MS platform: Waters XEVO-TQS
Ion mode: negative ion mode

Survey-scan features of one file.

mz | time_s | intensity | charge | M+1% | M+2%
225.861 | 146 | 2.4e6 | - | - | -
311.838 | 149 | 2.2e6 | - | - | -
224.069 | 151 | 3.3e6 | - | - | -
298.842 | 151 | 2.4e6 | - | - | -
123.299 | 154 | 3.6e6 | - | - | -
311.710 | 159 | 3.1e6 | - | - | -
225.989 | 159 | 2.8e6 | - | - | -
451.390 | 162 | 3.8e6 | - | - | -
312.862 | 162 | 2.8e6 | - | - | -
479.235 | 162 | 2.4e6 | - | - | -
313.118 | 162 | 2.3e6 | - | - | -
223.237 | 165 | 3.2e6 | - | - | -
337.188 | 167 | 2.7e6 | - | - | -
479.171 | 167 | 2.4e6 | - | - | -
221.444 | 170 | 2.7e6 | - | - | -
158.703 | 170 | 2.2e6 | - | - | -
221.572 | 172 | 3.4e6 | - | - | -
225.541 | 172 | 3.1e6 | - | - | -
125.284 | 175 | 2.2e6 | - | - | -
116.320 | 180 | 2.2e6 | - | - | -
127.845 | 188 | 2.9e6 | - | - | -
200.573 | 191 | 2.6e6 | - | - | -
303.195 | 191 | 2.6e6 | - | - | -
314.590 | 193 | 2.7e6 | - | - | -
221.316 | 193 | 2.3e6 | - | - | -
216.258 | 196 | 4.1e6 | - | - | -
225.733 | 196 | 3.1e6 | - | - | -
212.865 | 199 | 1.9e7 | - | - | -
215.170 | 199 | 7.2e6 | - | - | -
207.680 | 199 | 4.6e6 | - | - | -
223.429 | 199 | 4.0e6 | - | - | -
225.925 | 199 | 3.6e6 | - | - | -
128.101 | 199 | 2.8e6 | - | - | -
225.989 | 199 | 2.4e6 | - | - | -
206.271 | 201 | 4.2e6 | - | - | -
212.225 | 201 | 3.5e6 | - | - | -
221.828 | 201 | 3.5e6 | - | - | -
225.349 | 201 | 2.3e6 | - | - | -
298.778 | 204 | 2.6e6 | - | - | -
314.270 | 204 | 2.2e6 | - | - | -
225.861 | 207 | 4.0e6 | - | - | -
204.351 | 207 | 2.6e6 | - | - | -
223.172 | 207 | 2.4e6 | - | - | -
207.872 | 209 | 5.9e6 | - | - | -
214.210 | 209 | 4.3e6 | - | - | -
299.098 | 209 | 3.7e6 | - | - | -
225.605 | 209 | 3.1e6 | - | - | -
298.970 | 209 | 2.8e6 | - | - | -
127.652 | 209 | 2.3e6 | - | - | -
200.894 | 212 | 4.7e6 | - | - | -
224.069 | 212 | 2.7e6 | - | - | -
304.796 | 212 | 2.4e6 | - | - | -
256.526 | 212 | 2.3e6 | - | - | -
294.361 | 212 | 2.2e6 | - | - | -
207.424 | 215 | 4.5e6 | - | - | -
314.718 | 215 | 3.8e6 | - | - | -
312.670 | 215 | 3.1e6 | - | - | -
222.084 | 215 | 2.6e6 | - | - | -
217.795 | 215 | 2.2e6 | - | - | -
214.338 | 217 | 9.8e6 | - | - | -
221.636 | 217 | 3.7e6 | - | - | -
305.500 | 217 | 3.4e6 | - | - | -
213.121 | 220 | 9.1e6 | - | - | -
200.509 | 220 | 3.1e6 | - | - | -
146.539 | 220 | 2.7e6 | - | - | -
301.787 | 220 | 2.4e6 | - | - | -
305.756 | 222 | 3.4e6 | - | - | -
203.966 | 225 | 2.0e7 | - | - | -
203.198 | 225 | 3.2e6 | - | - | -
312.862 | 225 | 3.1e6 | - | - | -
312.926 | 225 | 2.8e6 | - | - | -
314.847 | 225 | 2.7e6 | - | - | -
205.823 | 228 | 2.0e7 | - | - | -
216.386 | 228 | 1.0e7 | - | - | -
206.207 | 228 | 7.0e6 | - | - | -
207.744 | 228 | 5.7e6 | - | - | -
207.616 | 228 | 4.3e6 | - | - | -
314.654 | 228 | 3.8e6 | - | - | -
314.462 | 228 | 2.7e6 | - | - | -
205.183 | 228 | 2.5e6 | - | - | -
478.851 | 228 | 2.3e6 | - | - | -
204.030 | 230 | 1.9e7 | - | - | -
214.914 | 230 | 1.9e7 | - | - | -
214.978 | 230 | 1.7e7 | - | - | -
214.658 | 230 | 1.7e7 | - | - | -
206.143 | 230 | 1.5e7 | - | - | -
212.801 | 230 | 1.4e7 | - | - | -
212.545 | 230 | 1.3e7 | - | - | -
212.993 | 230 | 1.3e7 | - | - | -
205.375 | 230 | 1.1e7 | - | - | -
212.353 | 230 | 1.1e7 | - | - | -
203.326 | 230 | 1.0e7 | - | - | -
312.286 | 230 | 7.9e6 | - | - | -
203.262 | 230 | 6.8e6 | - | - | -
216.322 | 230 | 6.2e6 | - | - | -
312.542 | 230 | 4.0e6 | - | - | -
294.937 | 230 | 3.5e6 | - | - | -
218.051 | 230 | 3.1e6 | - | - | -
201.342 | 230 | 2.5e6 | - | - | -
215.298 | 230 | 2.5e6 | - | - | -
212.609 | 233 | 1.4e7 | - | - | -
214.530 | 233 | 1.3e7 | - | - | -
214.466 | 233 | 1.3e7 | - | - | -
203.390 | 233 | 1.2e7 | - | - | -
213.057 | 233 | 1.1e7 | - | - | -
207.936 | 233 | 4.9e6 | - | - | -
208.000 | 233 | 4.3e6 | - | - | -
201.278 | 233 | 3.7e6 | - | - | -
125.284 | 233 | 2.2e6 | - | - | -
205.503 | 236 | 1.5e7 | - | - | -
205.247 | 236 | 5.3e6 | - | - | -
303.387 | 236 | 3.9e6 | - | - | -
303.900 | 236 | 3.8e6 | - | - | -
299.034 | 236 | 3.2e6 | - | - | -
221.956 | 236 | 2.3e6 | - | - | -
312.414 | 238 | 4.8e6 | - | - | -
312.158 | 238 | 3.6e6 | - | - | -
298.522 | 238 | 3.4e6 | - | - | -
314.526 | 238 | 2.8e6 | - | - | -
314.910 | 238 | 2.5e6 | - | - | -
212.417 | 241 | 1.1e7 | - | - | -
140.393 | 241 | 3.4e6 | - | - | -
305.628 | 241 | 3.3e6 | - | - | -
204.095 | 244 | 1.6e7 | - | - | -
303.451 | 244 | 5.2e6 | - | - | -
207.552 | 244 | 4.5e6 | - | - | -
215.234 | 244 | 4.4e6 | - | - | -
305.692 | 244 | 3.9e6 | - | - | -
204.287 | 244 | 3.8e6 | - | - | -
221.572 | 244 | 3.1e6 | - | - | -
305.180 | 244 | 2.8e6 | - | - | -
221.380 | 244 | 2.4e6 | - | - | -
225.413 | 244 | 2.2e6 | - | - | -
310.429 | 244 | 2.2e6 | - | - | -
203.454 | 246 | 1.4e7 | - | - | -
217.347 | 246 | 7.3e6 | - | - | -
128.037 | 246 | 3.8e6 | - | - | -
217.411 | 246 | 3.7e6 | - | - | -
292.249 | 246 | 3.4e6 | - | - | -
298.906 | 246 | 3.0e6 | - | - | -
301.595 | 246 | 3.0e6 | - | - | -
314.334 | 246 | 2.7e6 | - | - | -
301.275 | 246 | 2.5e6 | - | - | -
305.244 | 246 | 2.4e6 | - | - | -
216.835 | 249 | 2.8e7 | - | - | -
217.155 | 249 | 2.5e7 | - | - | -
203.838 | 249 | 2.0e7 | - | - | -
203.646 | 249 | 1.8e7 | - | - | -
217.219 | 249 | 1.8e7 | - | - | -
206.015 | 249 | 1.7e7 | - | - | -
205.951 | 249 | 1.6e7 | - | - | -
217.987 | 249 | 3.2e6 | - | - | -
301.915 | 249 | 3.1e6 | - | - | -
292.825 | 249 | 3.1e6 | - | - | -
305.948 | 249 | 2.6e6 | - | - | -
301.659 | 249 | 2.6e6 | - | - | -
217.859 | 249 | 2.5e6 | - | - | -
293.017 | 249 | 2.4e6 | - | - | -
225.733 | 249 | 2.3e6 | - | - | -
301.531 | 249 | 2.3e6 | - | - | -
203.902 | 251 | 2.1e7 | - | - | -
205.631 | 251 | 1.9e7 | - | - | -
203.518 | 251 | 1.9e7 | - | - | -
205.695 | 251 | 1.8e7 | - | - | -
205.439 | 251 | 1.5e7 | - | - | -
298.778 | 251 | 4.4e6 | - | - | -
298.970 | 251 | 3.6e6 | - | - | -
217.923 | 251 | 3.5e6 | - | - | -
305.372 | 251 | 3.0e6 | - | - | -
201.342 | 251 | 2.8e6 | - | - | -
298.330 | 251 | 2.4e6 | - | - | -
150.509 | 251 | 2.2e6 | - | - | -
203.774 | 254 | 2.0e7 | - | - | -
205.887 | 254 | 1.8e7 | - | - | -
203.582 | 254 | 1.8e7 | - | - | -
205.311 | 254 | 8.2e6 | - | - | -
201.150 | 254 | 4.4e6 | - | - | -
303.579 | 254 | 4.3e6 | - | - | -
299.162 | 254 | 3.6e6 | - | - | -
217.475 | 254 | 3.2e6 | - | - | -
298.586 | 254 | 3.1e6 | - | - | -
478.659 | 254 | 2.5e6 | - | - | -
62.283 | 254 | 2.3e6 | - | - | -
225.925 | 254 | 2.2e6 | - | - | -
205.759 | 257 | 1.8e7 | - | - | -
216.450 | 257 | 1.3e7 | - | - | -
204.159 | 257 | 1.2e7 | - | - | -
303.772 | 257 | 5.8e6 | - | - | -
303.708 | 257 | 5.2e6 | - | - | -
207.808 | 257 | 5.1e6 | - | - | -
208.064 | 257 | 4.2e6 | - | - | -
303.964 | 257 | 3.5e6 | - | - | -
305.500 | 257 | 3.4e6 | - | - | -
292.377 | 257 | 3.1e6 | - | - | -
305.436 | 257 | 2.8e6 | - | - | -
221.892 | 257 | 2.4e6 | - | - | -
217.283 | 259 | 1.3e7 | - | - | -
303.516 | 259 | 5.0e6 | - | - | -
303.644 | 259 | 4.1e6 | - | - | -
314.782 | 259 | 3.6e6 | - | - | -
